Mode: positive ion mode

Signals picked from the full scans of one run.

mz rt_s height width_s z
594.598 1065 5.2e1 28 -
592.575 1066 5.5e1 5 -
144.982 1068 4.4e2 16 1
103.959 1068 1.4e2 8 -
490.819 1069 7.5e2 2 -
453.789 1069 6.7e2 2 -
486.827 1069 1.4e2 3 -
149.956 1069 3.3e2 2 -
223.991 1069 1.4e2 4 -
102.509 1069 9.7e1 2 -
304.891 1069 6.8e1 4 -
412.798 1069 5.4e1 2 -
111.017 1070 8.4e2 3 -
243.887 1070 1.1e2 3 -
421.799 1070 9.5e1 4 -
274.864 1070 9.5e1 3 -
165.988 1070 6.8e1 5 -
145.933 1070 5.4e1 15 -
112.961 1072 5.6e1 19 -
241.886 1073 4.3e2 6 1
282.913 1073 1.0e2 6 -
172.959 1074 9.7e1 4 -
213.889 1074 7.0e1 4 -
199.984 1074 5.1e1 5 -
169.981 1075 6.8e1 11 -
128.954 1075 1.7e2 22 -
303.886 1075 9.4e1 8 -
111.984 1075 8.8e1 7 -
182.986 1076 2.1e2 14 -
275.891 1076 6.3e1 8 -
171.995 1076 6.0e1 15 -
158.962 1077 4.7e2 18 -
154.991 1077 1.9e2 16 -
186.959 1077 1.6e2 14 -
111.980 1077 9.5e1 5 -
110.019 1078 2.3e2 17 -
156.971 1078 5.0e1 10 -
408.791 1078 8.0e1 5 -
147.970 1078 6.6e1 11 -
130.968 1079 2.4e2 20 -
